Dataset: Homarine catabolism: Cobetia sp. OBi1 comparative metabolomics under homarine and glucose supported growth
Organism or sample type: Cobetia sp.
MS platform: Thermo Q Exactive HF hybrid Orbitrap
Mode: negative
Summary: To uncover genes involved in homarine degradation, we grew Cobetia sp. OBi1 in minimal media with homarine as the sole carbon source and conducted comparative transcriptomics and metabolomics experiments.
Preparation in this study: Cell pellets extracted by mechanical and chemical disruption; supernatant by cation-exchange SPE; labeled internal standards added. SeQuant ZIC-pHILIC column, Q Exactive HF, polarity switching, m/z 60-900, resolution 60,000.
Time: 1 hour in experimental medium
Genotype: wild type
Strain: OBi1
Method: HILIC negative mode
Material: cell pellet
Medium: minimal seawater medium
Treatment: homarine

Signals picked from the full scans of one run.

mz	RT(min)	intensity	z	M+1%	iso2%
212.928	9.92	6.2e4	-	-	-
336.898	9.92	5.7e4	-	-	-
149.046	9.92	4.6e4	-	-	-
115.014	9.92	3.5e4	-	-	-
209.934	9.93	2.3e5	-	-	-
211.931	9.93	9.8e4	-	-	-
218.007	9.93	7.6e4	-	-	-
254.938	9.93	6.0e4	-	-	-
377.086	9.93	5.2e4	-	-	-
161.058	9.95	3.1e5	-	-	-
312.908	9.95	1.9e5	1	31	-
115.039	9.95	8.9e4	-	-	-
114.055	9.95	8.6e4	-	-	-
225.026	9.95	7.3e4	-	-	-
416.422	9.95	4.4e4	-	-	-
220.004	9.95	3.1e4	-	-	-
198.035	9.96	1.4e5	-	-	-
159.538	9.96	9.9e4	-	-	-
160.586	9.96	9.5e4	-	-	-
312.120	9.96	8.9e4	-	-	-
303.002	9.96	7.6e4	-	-	-
97.216	9.96	6.2e4	-	-	-
96.722	9.96	6.0e4	-	-	-
343.100	9.96	5.0e4	-	-	-
365.081	9.96	4.8e4	-	-	-
248.080	9.96	3.3e4	-	-	-
343.112	9.98	2.2e5	1	18	-
100.970	9.98	2.0e5	-	-	-
365.094	9.98	1.2e5	-	-	-
223.029	9.98	8.5e4	-	-	-
227.074	9.98	6.8e4	-	-	-
300.979	9.98	6.8e4	-	-	-
416.438	9.98	5.2e4	-	-	-
242.103	9.98	4.6e4	-	-	-
143.047	9.98	4.3e4	-	-	-
401.071	9.98	3.8e4	-	-	-
321.130	9.99	1.6e5	-	-	-
240.002	9.99	1.4e5	-	-	-
61.998	9.99	1.1e5	-	-	-
131.956	9.99	7.8e4	-	-	-
63.991	9.99	7.5e4	-	-	-
170.996	9.99	4.2e4	-	-	-
233.994	9.99	4.1e4	-	-	-
217.048	9.99	3.9e4	-	-	-
74.961	10.01	9.6e4	-	-	-
340.125	10.01	7.7e4	-	-	-
241.999	10.01	4.2e4	-	-	-
76.958	10.01	3.5e4	-	-	-
171.831	10.02	2.7e5	-	-	-
114.935	10.02	1.5e5	-	-	-
103.998	10.02	6.2e4	-	-	-
293.176	10.02	4.5e4	-	-	-
170.832	10.02	3.8e4	-	-	-
168.835	10.02	3.2e4	-	-	-
173.828	10.04	9.1e4	-	-	-
88.987	10.05	8.6e4	-	-	-
273.109	10.05	8.2e4	-	-	-
202.072	10.05	6.5e4	-	-	-
412.004	10.07	6.8e4	-	-	-
387.076	10.07	4.1e4	-	-	-
182.043	10.09	2.5e5	-	-	-
127.896	10.09	8.8e4	-	-	-
84.027	10.09	4.2e4	-	-	-
165.077	10.09	3.7e4	-	-	-
108.055	10.09	3.0e4	-	-	-
80.011	10.10	8.2e4	-	-	-
222.035	10.10	3.8e4	-	-	-
61.004	10.10	3.7e4	-	-	-
268.901	10.12	3.2e4	-	-	-
288.909	10.14	1.7e5	-	-	-
289.909	10.14	2.9e4	-	-	-
364.889	10.15	6.7e4	-	-	-
287.912	10.15	5.7e4	-	-	-
230.916	10.15	4.6e4	-	-	-
292.016	10.15	3.9e4	-	-	-
116.034	10.15	3.8e4	-	-	-
405.561	10.15	3.6e4	-	-	-
332.884	10.17	3.4e4	-	-	-
127.025	10.19	4.6e4	-	-	-
181.071	10.20	7.5e4	-	-	-
185.990	10.20	3.9e4	-	-	-
272.883	10.20	3.1e4	-	-	-
254.698	10.22	1.1e5	-	-	-
143.070	10.22	3.4e4	-	-	-
120.056	10.24	2.3e5	-	-	-
148.051	10.24	2.0e5	-	-	-
122.035	10.24	1.8e5	-	-	-
121.051	10.24	1.7e5	-	-	-
157.051	10.24	1.6e5	-	-	-
134.035	10.24	1.6e5	-	-	-
107.024	10.24	1.4e5	-	-	-
171.067	10.24	1.3e5	-	-	-
134.046	10.24	1.2e5	-	-	-
129.018	10.24	1.2e5	-	-	-
141.066	10.24	7.7e4	-	-	-
84.019	10.24	7.6e4	-	-	-
149.046	10.24	6.1e4	-	-	-
135.067	10.24	6.1e4	-	-	-
190.073	10.24	5.6e4	-	-	-
187.061	10.24	5.5e4	-	-	-
130.027	10.24	5.1e4	-	-	-
76.003	10.24	4.7e4	-	-	-
152.046	10.24	3.8e4	-	-	-
138.030	10.24	3.7e4	-	-	-
120.030	10.24	3.3e4	-	-	-
185.083	10.24	3.2e4	-	-	-
82.040	10.26	2.3e5	-	-	-
146.024	10.26	2.1e5	-	-	-
131.035	10.26	2.0e5	-	-	-
97.972	10.26	1.3e5	-	-	-
65.997	10.26	1.1e5	-	-	-
96.008	10.26	1.0e5	-	-	-
108.019	10.26	8.6e4	-	-	-
177.077	10.26	8.5e4	-	-	-
93.019	10.26	7.4e4	-	-	-
403.555	10.26	6.9e4	2	37	-
172.062	10.26	6.9e4	-	-	-
173.082	10.26	6.1e4	-	-	-
146.071	10.26	6.0e4	-	-	-
206.163	10.26	5.9e4	-	-	-
68.024	10.26	5.5e4	-	-	-
171.138	10.26	4.7e4	-	-	-
119.024	10.26	4.1e4	-	-	-
165.077	10.26	3.7e4	-	-	-
119.060	10.26	3.4e4	-	-	-
366.886	10.26	3.3e4	-	-	-
88.987	10.27	4.9e4	-	-	-
101.034	10.27	4.4e4	-	-	-
154.086	10.27	3.4e4	-	-	-
78.972	10.27	3.2e4	-	-	-
404.559	10.29	2.1e5	2	32	-
163.062	10.29	1.7e5	-	-	-
97.039	10.29	1.7e5	-	-	-
179.055	10.29	9.2e4	-	-	-
348.869	10.29	8.5e4	-	-	-
810.124	10.29	7.8e4	-	-	-
198.078	10.29	7.1e4	-	-	-
144.055	10.29	6.5e4	-	-	-
171.019	10.29	6.1e4	-	-	-
61.036	10.29	6.0e4	-	-	-
121.040	10.29	5.9e4	-	-	-
61.004	10.29	5.5e4	-	-	-
61.005	10.29	5.1e4	-	-	-
161.082	10.29	4.2e4	-	-	-
110.043	10.29	4.0e4	-	-	-
325.184	10.29	3.7e4	-	-	-
110.023	10.29	3.6e4	-	-	-
95.975	10.31	2.3e5	-	-	-
114.935	10.31	2.1e5	-	-	-
143.107	10.31	1.3e5	-	-	-
148.112	10.31	1.2e5	-	-	-
313.931	10.31	7.9e4	-	-	-
94.996	10.31	4.0e4	-	-	-
63.961	10.31	3.6e4	-	-	-
89.023	10.33	1.4e5	-	-	-
156.943	10.33	9.5e4	-	-	-
300.904	10.33	4.1e4	-	-	-
129.035	10.33	3.8e4	-	-	-
63.991	10.33	3.4e4	-	-	-
218.963	10.34	2.9e4	-	-	-
87.044	10.36	2.5e5	-	-	-
93.000	10.36	5.3e4	-	-	-
134.071	10.36	4.8e4	-	-	-
227.072	10.36	4.2e4	-	-	-
61.001	10.38	2.1e5	-	-	-
82.960	10.38	6.9e4	-	-	-
199.170	10.38	6.2e4	-	-	-
194.939	10.40	2.8e5	-	-	-
74.993	10.40	1.1e5	-	-	-
233.924	10.40	9.5e4	-	-	-
144.974	10.40	9.1e4	-	-	-
96.056	10.40	6.5e4	-	-	-
235.121	10.40	4.6e4	-	-	-
94.962	10.40	3.9e4	-	-	-
277.086	10.40	3.8e4	-	-	-
116.958	10.40	3.3e4	-	-	-
312.899	10.41	4.5e4	-	-	-
143.034	10.43	8.2e4	-	-	-
162.959	10.43	6.4e4	-	-	-
94.997	10.43	3.4e4	-	-	-
272.883	10.45	3.6e4	-	-	-
71.013	10.47	2.5e5	-	-	-
76.987	10.47	1.5e5	-	-	-
134.035	10.47	1.2e5	-	-	-
69.008	10.47	9.0e4	-	-	-
259.093	10.47	8.9e4	-	-	-
108.055	10.47	6.6e4	-	-	-
117.927	10.47	6.1e4	-	-	-
78.966	10.47	6.0e4	-	-	-
332.884	10.47	5.1e4	-	-	-
84.019	10.47	4.8e4	-	-	-
166.957	10.47	4.2e4	-	-	-
122.966	10.47	3.9e4	-	-	-
310.902	10.48	3.0e5	-	-	-
344.183	10.48	2.7e5	-	-	-
194.905	10.48	1.9e5	-	-	-
292.891	10.48	1.3e5	-	-	-
155.946	10.48	1.3e5	-	-	-
234.932	10.48	8.2e4	-	-	-
284.268	10.48	6.1e4	-	-	-
90.970	10.48	5.3e4	-	-	-
176.928	10.48	5.1e4	-	-	-
165.040	10.48	4.9e4	-	-	-
366.165	10.48	4.0e4	-	-	-
239.140	10.48	3.2e4	-	-	-
242.052	10.50	8.1e4	-	-	-
234.921	10.50	6.5e4	-	-	-
134.972	10.50	4.8e4	-	-	-
311.169	10.50	4.7e4	-	-	-
94.963	10.50	4.1e4	-	-	-
168.049	10.52	3.8e4	-	-	-
99.044	10.52	3.8e4	-	-	-
63.991	10.52	3.6e4	-	-	-
174.954	10.54	2.8e5	-	-	-
146.071	10.54	6.4e4	-	-	-
129.029	10.54	4.7e4	-	-	-
341.109	10.54	4.5e4	-	-	-
172.062	10.54	4.5e4	-	-	-
139.937	10.54	3.6e4	-	-	-
370.869	10.54	3.5e4	-	-	-
235.953	10.55	1.9e5	-	-	-
237.124	10.55	1.1e5	-	-	-
346.872	10.55	1.1e5	-	-	-
154.061	10.55	5.6e4	-	-	-
311.902	10.55	5.1e4	-	-	-
264.073	10.55	4.2e4	-	-	-
109.941	10.55	4.1e4	-	-	-
325.184	10.55	4.1e4	-	-	-
138.030	10.55	3.4e4	-	-	-
227.057	10.55	3.2e4	-	-	-
112.039	10.57	4.9e4	-	-	-
261.055	10.57	4.6e4	-	-	-
80.011	10.59	1.1e5	-	-	-
350.103	10.59	1.1e5	-	-	-
195.050	10.60	2.0e5	-	-	-
447.135	10.60	7.3e4	-	-	-
91.039	10.60	4.6e4	-	-	-
128.034	10.62	2.5e5	-	-	-
147.029	10.62	7.2e4	-	-	-
345.049	10.65	8.8e4	-	-	-
543.137	10.67	1.3e5	-	-	-
61.009	10.67	9.4e4	-	-	-
95.984	10.67	7.5e4	-	-	-
266.989	10.68	1.9e5	-	-	-
92.049	10.70	2.1e5	-	-	-
366.997	10.70	1.8e5	-	-	-
72.008	10.70	1.2e5	-	-	-
283.629	10.70	8.6e4	-	-	-
825.211	10.70	5.8e4	-	-	-
76.987	10.71	2.5e5	-	-	-
249.061	10.71	2.3e5	-	-	-
99.019	10.71	2.3e5	-	-	-
268.205	10.71	2.2e5	-	-	-
66.008	10.71	2.1e5	-	-	-
124.050	10.71	2.0e5	-	-	-
76.003	10.71	2.0e5	-	-	-
110.035	10.71	1.6e5	-	-	-
113.034	10.71	1.5e5	-	-	-
150.066	10.71	1.4e5	-	-	-
69.008	10.71	1.3e5	-	-	-
133.051	10.71	1.2e5	-	-	-
147.067	10.71	1.2e5	-	-	-
212.131	10.71	9.5e4	-	-	-
94.029	10.71	9.2e4	-	-	-
189.077	10.71	7.9e4	-	-	-
68.013	10.73	3.0e5	-	-	-
265.946	10.73	2.2e5	-	-	-
223.739	10.73	2.1e5	-	-	-
117.018	10.73	1.4e5	-	-	-
288.120	10.73	1.3e5	-	-	-
229.002	10.73	8.8e4	-	-	-
249.970	10.73	8.1e4	-	-	-
171.019	10.73	7.0e4	-	-	-
88.039	10.75	2.8e5	-	-	-
61.017	10.75	1.9e5	-	-	-
138.019	10.75	1.8e5	-	-	-
85.028	10.75	1.5e5	-	-	-
223.732	10.75	1.5e5	-	-	-
129.066	10.75	1.4e5	-	-	-
63.999	10.75	1.3e5	-	-	-
227.074	10.75	1.3e5	-	-	-
613.128	10.75	1.1e5	-	-	-
157.011	10.75	1.1e5	-	-	-
67.029	10.75	8.7e4	-	-	-
115.014	10.75	8.2e4	-	-	-
125.899	10.76	2.1e5	-	-	-
88.003	10.76	1.9e5	-	-	-
348.996	10.76	1.2e5	-	-	-
72.992	10.76	9.9e4	-	-	-
91.021	10.78	3.1e5	-	-	-
61.998	10.78	1.8e5	-	-	-
509.091	10.78	1.4e5	-	-	-
114.935	10.79	2.8e5	-	-	-
105.018	10.79	2.7e5	-	-	-
122.024	10.79	1.3e5	-	-	-
61.027	10.79	1.0e5	-	-	-
212.016	10.79	8.8e4	-	-	-
61.006	10.79	8.3e4	-	-	-
105.045	10.81	2.8e5	-	-	-
120.055	10.81	2.6e5	-	-	-
131.035	10.81	2.5e5	-	-	-
130.040	10.81	2.4e5	-	-	-
123.055	10.81	2.1e5	-	-	-
138.066	10.81	1.6e5	-	-	-
186.078	10.81	1.5e5	-	-	-
200.997	10.81	9.3e4	-	-	-
82.960	10.81	8.6e4	-	-	-
111.055	10.83	2.5e5	-	-	-
146.024	10.83	1.6e5	-	-	-
305.028	10.83	7.4e4	-	-	-
145.061	10.84	1.6e5	-	-	-
228.070	10.84	1.3e5	-	-	-
454.120	10.84	1.2e5	-	-	-
211.277	10.84	1.1e5	-	-	-
212.876	10.84	1.0e5	-	-	-
283.628	10.84	7.2e4	-	-	-
129.055	10.84	7.0e4	-	-	-
98.973	10.84	6.7e4	-	-	-
112.014	10.84	6.0e4	-	-	-
146.096	10.84	5.3e4	-	-	-
68.024	10.84	5.1e4	-	-	-
91.039	10.84	3.7e4	-	-	-
141.000	10.86	2.9e5	-	-	-
330.068	10.86	1.7e5	-	-	-
115.039	10.86	1.0e5	-	-	-
84.019	10.86	1.0e5	-	-	-
433.098	10.86	9.4e4	-	-	-
94.029	10.86	7.0e4	-	-	-
173.046	10.86	5.4e4	-	-	-
160.062	10.86	4.6e4	-	-	-
87.044	10.87	2.3e5	-	-	-
447.136	10.87	8.1e4	-	-	-
116.024	10.87	5.4e4	-	-	-
93.019	10.87	4.9e4	-	-	-
157.051	10.89	1.8e5	-	-	-
143.053	10.89	1.1e5	-	-	-
206.163	10.89	6.8e4	-	-	-
110.023	10.89	4.6e4	-	-	-
163.062	10.91	2.1e5	-	-	-
107.043	10.91	2.0e5	-	-	-
148.051	10.91	1.7e5	-	-	-
122.035	10.91	1.5e5	-	-	-
147.067	10.91	9.7e4	-	-	-
149.046	10.91	9.1e4	-	-	-
199.170	10.91	7.0e4	-	-	-
202.073	10.91	5.1e4	-	-	-
161.082	10.91	4.9e4	-	-	-
119.024	10.91	4.5e4	-	-	-
118.050	10.92	8.7e4	-	-	-
227.070	10.92	6.8e4	-	-	-
123.019	10.92	4.8e4	-	-	-
95.219	10.92	4.0e4	-	-	-
114.935	10.94	2.3e5	-	-	-
140.985	10.94	1.5e5	-	-	-
519.014	10.96	1.7e5	1	21	-
109.941	10.96	5.7e4	-	-	-
155.058	10.97	2.7e5	-	-	-
161.045	10.97	1.8e5	-	-	-
355.055	10.97	7.3e4	-	-	-
94.740	10.97	5.1e4	-	-	-
123.008	10.97	3.8e4	-	-	-
141.000	10.99	2.3e5	-	-	-
233.924	10.99	1.8e5	-	-	-
125.899	10.99	1.6e5	-	-	-
78.966	10.99	1.1e5	-	-	-
256.236	10.99	1.1e5	-	-	-
77.968	10.99	9.9e4	-	-	-
409.004	10.99	8.9e4	-	-	-
341.109	10.99	6.1e4	-	-	-
158.058	10.99	5.0e4	-	-	-
213.016	10.99	4.6e4	-	-	-
236.952	10.99	3.9e4	-	-	-
211.931	10.99	3.1e4	-	-	-
313.931	11.00	1.3e5	-	-	-
284.268	11.00	6.3e4	-	-	-
272.883	11.00	5.7e4	-	-	-
172.062	11.00	4.9e4	-	-	-
61.005	11.00	4.5e4	-	-	-
293.176	11.00	4.5e4	-	-	-
194.068	11.00	4.4e4	-	-	-
93.018	11.00	4.4e4	-	-	-
169.097	11.00	4.0e4	-	-	-
133.059	11.00	3.8e4	-	-	-
156.951	11.00	3.5e4	-	-	-
159.077	11.00	3.4e4	-	-	-
235.953	11.03	2.4e5	-	-	-
113.023	11.03	1.5e5	-	-	-
337.113	11.03	1.4e5	-	-	-
179.055	11.03	8.9e4	-	-	-
143.034	11.03	8.0e4	-	-	-
293.891	11.03	7.4e4	-	-	-
130.956	11.03	6.7e4	-	-	-
218.963	11.03	6.0e4	-	-	-
197.054	11.03	5.0e4	-	-	-
108.038	11.03	4.1e4	-	-	-
118.979	11.03	3.5e4	-	-	-
140.985	11.05	1.6e5	-	-	-
176.025	11.05	1.5e5	-	-	-
311.902	11.05	1.4e5	-	-	-
179.043	11.05	1.1e5	-	-	-
